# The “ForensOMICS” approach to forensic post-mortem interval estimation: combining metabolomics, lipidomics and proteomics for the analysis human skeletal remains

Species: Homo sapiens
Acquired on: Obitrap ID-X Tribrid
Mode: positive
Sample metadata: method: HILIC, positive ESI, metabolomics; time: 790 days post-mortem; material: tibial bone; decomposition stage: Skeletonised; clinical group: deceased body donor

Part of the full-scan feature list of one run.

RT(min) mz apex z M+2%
9.35 627.345 4.6e4 - -
9.36 244.110 9.0e4 - -
9.37 139.122 8.8e4 - -
9.38 513.228 1.1e5 1 -
9.38 169.169 7.2e4 - -
9.38 167.154 7.0e4 - -
9.38 129.102 6.1e4 - -
9.38 304.131 5.5e4 - -
9.38 799.555 4.5e4 - -
9.39 243.144 1.6e5 1 -
9.39 214.129 1.4e5 - -
9.39 426.234 6.0e4 - -
9.39 529.296 4.3e4 - -
9.39 498.274 3.9e4 - -
9.40 265.126 2.1e5 1 -
9.41 442.192 2.8e5 1 -
9.41 329.181 1.3e5 1 -
9.41 238.115 1.1e5 - -
9.41 539.244 9.3e4 1 -
9.41 464.174 7.4e4 - -
9.41 487.249 5.1e4 - -
9.41 216.133 4.1e4 - -
9.42 301.234 2.8e5 1 -
9.42 143.081 2.6e5 1 -
9.42 335.218 1.2e5 1 -
9.42 127.086 5.7e4 - -
9.43 194.089 1.5e5 - -
9.43 228.133 1.0e5 - -
9.43 172.107 1.0e5 - -
9.43 350.179 4.7e4 - -
9.43 414.234 4.1e4 - -
9.44 155.081 4.4e4 - -
9.45 174.123 9.9e4 - -
9.45 267.142 7.0e4 - -
9.46 158.963 1.8e5 - -
9.46 216.922 1.1e5 - -
9.46 294.938 8.6e4 - -
9.46 244.212 6.8e4 - -
9.46 702.861 5.4e4 - -
9.46 197.627 4.9e4 - -
9.46 218.919 4.4e4 - -
9.46 328.196 4.4e4 - -
9.46 352.897 4.3e4 - -
9.47 173.461 1.1e5 - -
9.47 400.218 9.6e4 1 -
9.47 245.160 6.2e4 - -
9.48 542.291 7.4e4 1 -
9.48 366.174 6.6e4 - -
9.48 242.149 4.3e4 - -
9.49 272.159 1.7e5 1 -
9.49 471.255 8.0e4 1 -
9.49 522.263 5.4e4 - -
9.49 500.282 4.4e4 - -
9.51 246.144 9.7e4 - -
9.51 483.219 5.7e4 - -
9.52 430.913 2.2e5 1 -
9.52 335.168 2.2e5 - -
9.52 362.925 1.9e5 - -
9.52 498.900 1.3e5 - -
9.52 566.887 9.9e4 - -
9.52 313.186 9.7e4 - -
9.52 371.239 7.6e4 - -
9.52 356.203 7.4e4 - -
9.52 268.126 5.8e4 - -
9.52 420.884 5.6e4 - -
9.52 394.208 4.7e4 - -
9.52 467.260 4.1e4 - -
9.52 624.845 4.1e4 - -
9.53 336.163 2.1e5 1 -
9.53 681.994 1.5e5 - -
9.53 175.107 1.1e5 - -
9.53 689.489 9.4e4 - -
9.53 314.181 8.4e4 - -
9.53 667.978 8.1e4 - -
9.53 349.891 7.4e4 - -
9.53 638.469 7.1e4 - -
9.53 836.085 4.8e4 - -
9.53 563.402 4.5e4 - -
9.53 402.234 4.4e4 - -
9.53 219.071 4.1e4 - -
9.54 294.142 4.3e4 - -
9.54 513.887 4.3e4 - -
9.55 205.118 2.4e5 1 -
9.55 814.072 7.0e4 - -
9.55 858.098 4.8e4 - -
9.55 227.099 4.5e4 - -
9.55 380.190 4.5e4 - -
9.55 607.427 4.3e4 - -
9.55 358.207 4.3e4 - -
9.56 258.130 5.5e4 - -
9.56 634.874 4.7e4 - -
9.56 492.883 4.7e4 - -
9.57 189.123 7.5e4 - -
9.57 309.152 4.6e4 - -
9.59 281.904 1.3e5 - -
9.59 417.879 6.2e4 - -
9.59 353.868 4.0e4 - -
9.60 468.207 4.6e4 - -
9.60 336.154 4.0e4 - -
9.62 373.208 4.5e4 - -
